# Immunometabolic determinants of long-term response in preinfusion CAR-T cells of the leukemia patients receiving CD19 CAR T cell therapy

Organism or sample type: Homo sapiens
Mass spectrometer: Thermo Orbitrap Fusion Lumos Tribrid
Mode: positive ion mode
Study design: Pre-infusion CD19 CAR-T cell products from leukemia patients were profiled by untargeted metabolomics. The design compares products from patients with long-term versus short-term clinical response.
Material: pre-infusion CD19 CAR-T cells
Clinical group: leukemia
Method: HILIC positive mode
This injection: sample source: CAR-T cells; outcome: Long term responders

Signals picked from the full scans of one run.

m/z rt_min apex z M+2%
241.1191 2.06 1.3e5 - -
182.0925 2.06 1.3e5 - -
253.1186 2.06 1.3e5 - -
176.1062 2.06 1.3e5 - -
256.1304 2.06 1.2e5 - -
162.1026 2.06 1.1e5 - -
203.1035 2.06 1.1e5 - -
73.0760 2.06 1.0e5 - -
223.1189 2.06 9.4e4 - -
164.1182 2.06 9.4e4 - -
113.1073 2.07 7.7e5 - -
129.1022 2.07 6.4e5 - -
202.1084 2.07 5.2e5 - -
101.0345 2.07 4.6e5 - -
138.1024 2.07 3.8e5 - -
190.1087 2.07 3.5e5 - -
76.0393 2.07 3.4e5 - -
103.0866 2.07 2.7e5 - -
178.1088 2.07 2.6e5 - -
188.0930 2.07 2.5e5 - -
165.0771 2.07 2.0e5 - -
192.1245 2.07 1.9e5 - -
216.1239 2.07 1.6e5 - -
82.0651 2.07 1.5e5 - -
215.1037 2.07 1.5e5 - -
208.1194 2.07 1.4e5 - -
206.1399 2.07 1.4e5 - -
169.0019 2.07 1.4e5 - -
142.0611 2.07 1.3e5 - -
167.0815 2.07 1.3e5 - -
103.0502 2.07 1.2e5 - -
156.0768 2.07 1.2e5 - -
220.1192 2.07 1.1e5 - -
190.1439 2.07 1.0e5 - -
185.0922 2.07 9.9e4 - -
353.3244 2.07 9.3e4 - -
191.1544 2.08 1.1e5 - -
335.2946 2.08 1.0e5 - -
186.1489 2.08 9.5e4 - -
209.0129 2.08 4.9e5 - -
184.1697 2.09 1.0e5 - -
211.9972 2.10 1.0e5 - -
114.0743 2.11 1.5e5 - -
84.0444 2.11 1.4e5 - -
142.0975 2.11 1.4e5 - -
79.0416 2.11 1.0e5 - -
97.0648 2.12 3.3e5 - -
332.3313 2.12 3.0e5 - -
360.3626 2.12 2.1e5 - -
217.1046 2.12 1.5e5 - -
214.9833 2.12 1.1e5 - -
339.3452 2.12 9.9e4 - -
122.1013 2.12 9.3e4 - -
123.0803 2.13 8.1e5 - -
178.9863 2.13 2.5e5 - -
612.1823 2.15 1.0e5 - -
114.0913 2.16 9.0e5 - -
147.0764 2.16 1.2e5 - -
278.1750 2.16 1.1e5 - -
410.3741 2.16 1.1e5 - -
159.1573 2.16 1.1e5 - -
269.1384 2.16 9.7e4 - -
113.1072 2.17 7.5e5 - -
123.0803 2.17 7.5e5 - -
194.9973 2.17 5.3e5 - -
151.9752 2.17 1.0e5 - -
144.9822 2.18 1.0e6 - -
123.0998 2.18 9.5e5 - -
198.1124 2.18 1.0e5 - -
211.0108 2.19 1.0e5 - -
167.9863 2.21 2.9e5 - -
121.0635 2.21 1.8e5 - -
102.0549 2.21 1.0e5 - -
254.1751 2.21 9.7e4 - -
208.1544 2.22 1.2e5 - -
75.0997 2.23 8.0e5 - -
130.0862 2.23 4.8e5 - -
112.0505 2.23 3.8e5 - -
304.3000 2.23 1.6e5 - -
115.0865 2.24 9.9e5 - -
141.9833 2.24 2.8e5 - -
123.1168 2.24 1.7e5 - -
119.0685 2.24 1.2e5 - -
355.9524 2.24 9.4e4 - -
123.0803 2.25 7.2e5 - -
230.1752 2.25 1.9e5 - -
114.0742 2.25 1.2e5 - -
113.1073 2.27 8.2e5 - -
128.0818 2.27 2.5e5 - -
107.0604 2.27 2.4e5 - -
177.1135 2.27 2.1e5 - -
96.0681 2.27 2.0e5 - -
135.0665 2.27 1.3e5 - -
193.0064 2.27 1.2e5 - -
228.1236 2.27 1.1e5 - -
156.0768 2.27 9.3e4 - -
140.0818 2.28 9.5e5 - -
112.0869 2.28 5.4e5 - -
136.0869 2.28 5.1e5 - -
126.1025 2.28 4.7e5 - -
100.0586 2.28 1.0e5 - -
123.0803 2.29 7.1e5 - -
732.5528 2.29 1.0e5 - -
114.0913 2.31 8.5e5 - -
111.0804 2.32 1.8e5 - -
126.1106 2.33 2.2e5 - -
178.2833 2.33 1.7e5 - -
100.0631 2.34 1.5e5 - -
155.0815 2.34 1.5e5 - -
438.9896 2.34 1.0e5 - -
161.0821 2.35 3.1e5 - -
200.0929 2.35 1.6e5 - -
316.3211 2.35 1.3e5 - -
181.1085 2.35 1.2e5 - -
330.3367 2.35 1.6e5 - -
335.2946 2.35 1.0e5 - -
260.1493 2.35 9.9e4 - -
123.0803 2.36 7.5e5 - -
209.1172 2.36 1.2e5 - -
178.2847 2.37 1.5e5 - -
211.9972 2.37 1.2e5 - -
122.1012 2.38 1.1e5 - -
113.1072 2.39 7.2e5 - -
368.3523 2.39 1.5e5 - -
229.1196 2.42 1.8e5 - -
121.0760 2.42 1.4e5 - -
471.2622 2.42 1.1e5 - -
230.1396 2.42 9.9e4 - -
199.1805 2.42 9.6e4 - -
123.0803 2.43 6.4e5 - -
373.2467 2.43 5.9e5 - -
170.0811 2.43 4.7e5 - -
342.3367 2.44 1.4e5 - -
169.9659 2.45 1.3e5 - -
298.0970 2.45 6.9e5 - -
124.0523 2.45 4.7e5 - -
212.1645 2.45 3.0e5 - -
302.3055 2.45 1.0e5 - -
470.2589 2.46 2.8e5 - -
122.1009 2.46 1.2e5 - -
127.0753 2.47 9.7e4 - -
299.1006 2.48 9.9e4 - -
114.0913 2.49 8.3e5 - -
80.0494 2.49 6.1e5 - -
72.0443 2.49 1.5e5 - -
339.1844 2.49 1.4e5 - -
139.1117 2.49 1.2e5 - -
283.1540 2.49 1.1e5 - -
365.1450 2.49 9.4e4 - -
149.0822 2.50 4.8e5 - -
179.0928 2.50 3.7e5 - -
161.0920 2.50 2.0e5 - -
175.0978 2.50 1.7e5 - -
229.1196 2.50 1.7e5 - -
231.1351 2.50 1.6e5 - -
216.1239 2.50 1.4e5 - -
100.0392 2.50 1.1e5 - -
151.1118 2.50 1.0e5 - -
169.1699 2.50 9.7e4 - -
338.1455 2.50 9.4e4 - -
122.0713 2.51 1.0e6 - -
112.0868 2.51 6.3e5 - -
202.1085 2.51 5.5e5 - -
136.0869 2.51 5.4e5 - -
151.0977 2.51 5.3e5 - -
115.0501 2.51 5.3e5 - -
126.1025 2.51 5.0e5 - -
101.0345 2.51 4.8e5 - -
125.0709 2.51 4.4e5 - -
138.1025 2.51 4.4e5 - -
137.0821 2.51 4.2e5 - -
161.0821 2.51 3.7e5 - -
109.0760 2.51 3.5e5 - -
119.0815 2.51 3.4e5 - -
165.1134 2.51 3.0e5 - -
178.1089 2.51 2.6e5 - -
148.0869 2.51 2.5e5 - -
166.0974 2.51 2.2e5 - -
150.1026 2.51 2.2e5 - -
204.1242 2.51 2.1e5 - -
192.1244 2.51 2.0e5 - -
134.0712 2.51 1.9e5 - -
152.0819 2.51 1.7e5 - -
155.9742 2.51 1.5e5 - -
181.1085 2.51 1.2e5 - -
125.0820 2.51 1.2e5 - -
327.0081 2.51 1.1e5 - -
206.1034 2.51 9.8e4 - -
139.0977 2.51 9.7e4 - -
340.2847 2.52 9.6e4 - -
274.2741 2.52 1.1e6 - -
123.0803 2.52 6.4e5 - -
170.1175 2.52 5.3e5 - -
288.2897 2.52 3.4e5 - -
152.0706 2.52 2.5e5 - -
178.2844 2.52 1.8e5 - -
275.0946 2.52 1.5e5 - -
74.0983 2.53 2.5e5 - -
202.2271 2.53 1.2e5 - -
162.1025 2.53 1.0e5 - -
374.2508 2.53 1.0e5 - -
251.1641 2.53 9.9e4 - -
200.1281 2.54 1.4e5 - -
253.1186 2.54 1.2e5 - -
200.0930 2.55 1.4e5 - -
108.0555 2.55 1.4e5 - -
114.0912 2.56 8.3e5 - -
266.1054 2.56 1.2e5 - -
318.3003 2.56 1.2e5 - -
135.0800 2.56 1.0e5 - -
482.4049 2.56 1.0e5 - -
149.0959 2.57 1.1e5 - -
121.0635 2.58 1.9e5 - -
144.0655 2.58 9.9e4 - -
139.0751 2.59 1.7e5 - -
97.0647 2.60 3.3e5 - -
172.1080 2.60 2.3e5 - -
202.2053 2.60 1.2e5 - -
186.2119 2.60 1.2e5 - -
212.9914 2.60 1.1e5 - -
226.1441 2.60 1.0e5 - -
141.1022 2.60 9.7e4 - -
209.1171 2.60 9.4e4 - -
275.2774 2.61 2.1e5 - -
325.2010 2.61 9.7e4 - -
138.0912 2.62 8.2e5 - -
123.0803 2.62 7.1e5 - -
179.1180 2.62 2.3e5 - -
115.0753 2.62 2.1e5 - -
111.0803 2.62 1.8e5 - -
141.0785 2.62 1.6e5 - -
228.1595 2.62 1.2e5 - -
242.1753 2.62 9.9e4 - -
155.1066 2.62 9.7e4 - -
237.1487 2.62 9.5e4 - -
114.0549 2.62 9.3e4 - -
153.1022 2.63 1.1e5 - -
171.1127 2.63 1.0e5 - -
195.1017 2.63 9.8e4 - -
253.1434 2.63 9.7e4 - -
231.1353 2.64 1.4e5 - -
220.1695 2.64 1.3e5 - -
228.1237 2.64 1.0e5 - -
79.0416 2.64 9.9e4 - -
132.1018 2.66 5.9e5 - -
180.1383 2.66 1.3e5 - -
114.0912 2.67 8.4e5 - -
123.0801 2.67 6.8e5 - -
202.2273 2.67 1.4e5 - -
154.1226 2.68 1.7e5 - -
202.0887 2.68 9.5e4 - -
128.1182 2.69 1.8e5 - -
156.0767 2.69 1.2e5 - -
190.1087 2.70 3.1e5 - -
186.2315 2.71 1.2e5 - -
151.1118 2.71 1.1e5 - -
214.1082 2.71 1.1e5 - -
294.1005 2.71 9.4e4 - -
163.0977 2.72 9.9e5 - -
122.0713 2.72 8.6e5 - -
95.0603 2.72 7.1e5 - -
138.1025 2.72 3.0e5 - -
154.0975 2.72 1.5e5 - -
114.0742 2.72 1.2e5 - -
178.2857 2.72 1.2e5 - -
152.0819 2.72 1.1e5 - -
181.1085 2.72 1.0e5 - -
140.0818 2.73 1.0e6 - -
96.0681 2.73 2.4e5 - -
121.0634 2.73 1.7e5 - -
200.0928 2.73 1.3e5 - -
103.0502 2.73 1.1e5 - -
142.0611 2.73 1.0e5 - -
82.0525 2.73 1.0e5 - -
189.1135 2.75 1.5e5 - -
125.0839 2.75 1.4e5 - -
100.0631 2.75 1.3e5 - -
196.1261 2.75 1.0e5 - -
281.2951 2.76 1.6e5 - -
186.2118 2.76 1.2e5 - -
180.9817 2.76 1.1e5 - -
186.2309 2.76 1.1e5 - -
257.1273 2.78 1.6e5 - -
246.2429 2.78 1.3e5 - -
114.0912 2.79 8.5e5 - -
188.2284 2.80 1.5e5 - -
202.2053 2.80 1.3e5 - -
222.1489 2.81 3.2e5 - -
248.0970 2.81 2.8e5 - -
122.1003 2.81 1.6e5 - -
348.2018 2.81 9.8e4 - -
88.0756 2.82 8.2e5 - -
123.0803 2.84 7.7e5 - -
202.2266 2.84 1.1e5 - -
227.1835 2.84 9.8e4 - -
225.1122 2.84 9.3e4 - -
113.1072 2.85 8.2e5 1 -
186.2310 2.85 1.2e5 - -
147.0553 2.85 1.2e5 - -
272.2948 2.85 1.2e5 - -
202.0887 2.85 9.7e4 - -
74.0986 2.86 2.0e5 - -
74.0982 2.86 1.9e5 - -
123.0997 2.87 9.1e5 - -
123.0802 2.87 6.1e5 - -
72.0807 2.88 1.4e5 - -
186.2314 2.88 1.2e5 - -
114.0742 2.91 1.0e5 - -
123.0997 2.93 9.0e5 - -
115.0501 2.93 3.4e5 - -
283.1541 2.93 1.2e5 - -
122.0713 2.94 8.4e5 - -
140.0818 2.94 8.2e5 - -
126.1025 2.94 4.6e5 - -
149.0822 2.94 4.2e5 - -
101.0345 2.94 3.7e5 - -
138.1025 2.94 3.5e5 - -
76.0392 2.94 3.1e5 - -
86.0838 2.94 2.5e5 - -
119.0815 2.94 2.3e5 - -
188.0929 2.94 2.0e5 - -
177.1134 2.94 1.9e5 - -
84.0556 2.94 1.9e5 - -
175.0978 2.94 1.6e5 - -
184.1082 2.94 1.6e5 - -
103.0501 2.94 1.5e5 - -
216.1239 2.94 1.5e5 - -
189.1135 2.94 1.2e5 - -
780.5523 2.94 1.1e5 - -
231.1354 2.94 1.1e5 - -
218.1395 2.94 9.8e4 - -
344.2120 2.95 5.9e5 1 -
178.2843 2.95 2.0e5 - -
202.2053 2.95 1.4e5 - -
140.1069 2.95 1.4e5 - -
122.1003 2.95 1.2e5 - -
577.5188 2.95 1.1e5 - -
184.0733 2.95 1.1e5 - -
153.1386 2.95 1.1e5 - -
74.0983 2.96 1.7e5 - -
159.1572 2.96 1.0e5 - -
193.0064 2.96 9.4e4 - -
88.0756 2.97 1.1e6 - -
113.1072 2.97 7.3e5 - -
123.0803 2.97 7.3e5 - -
202.2273 2.98 1.4e5 - -
176.0930 2.99 2.3e5 - -
217.1196 2.99 1.9e5 - -
108.0555 2.99 1.0e5 - -
327.0083 2.99 9.6e4 - -
175.0978 3.02 1.8e5 - -
150.1026 3.02 1.5e5 - -
186.2118 3.02 1.3e5 - -
214.1083 3.02 1.1e5 - -
161.0821 3.03 2.9e5 - -
200.0930 3.03 1.3e5 - -
373.9630 3.04 1.0e5 - -
74.0977 3.05 1.6e5 - -
114.0913 3.06 8.6e5 1 -
116.0705 3.06 2.3e5 - -
202.2274 3.06 1.2e5 - -
254.1751 3.06 9.7e4 - -
199.1805 3.06 9.6e4 - -
120.0808 3.08 9.3e5 - -
130.1590 3.08 6.4e5 - -
208.0208 3.08 9.5e4 - -
113.1072 3.09 6.8e5 1 -
123.0800 3.09 6.4e5 - -
139.1229 3.09 5.7e5 - -
244.2636 3.09 1.8e5 - -
151.1230 3.09 1.0e5 - -
122.0713 3.10 6.2e5 - -
136.0869 3.10 4.2e5 - -
151.0975 3.10 4.0e5 - -
97.0647 3.10 2.7e5 - -
85.0396 3.10 2.4e5 - -
137.1072 3.10 2.3e5 - -
135.0664 3.10 1.1e5 - -
163.0978 3.11 1.0e6 - -
161.0821 3.11 2.8e5 - -
146.1540 3.11 2.2e5 - -
96.0555 3.11 2.2e5 - -
165.0770 3.11 1.2e5 - -
200.0929 3.11 1.1e5 - -
181.1085 3.11 1.1e5 - -
123.0803 3.12 6.2e5 - -
178.1227 3.12 2.5e5 - -
88.0756 3.13 1.0e6 - -
113.1072 3.13 7.2e5 - -
179.0928 3.13 2.8e5 - -
125.0840 3.13 1.6e5 - -
189.1136 3.13 1.0e5 - -
218.0924 3.14 1.2e5 - -
121.0841 3.14 1.1e5 - -
140.0818 3.15 7.6e5 - -
149.0822 3.16 3.9e5 - -
165.1133 3.16 2.9e5 - -
204.1242 3.16 2.3e5 - -
148.0870 3.16 1.8e5 - -
150.1026 3.16 1.8e5 - -
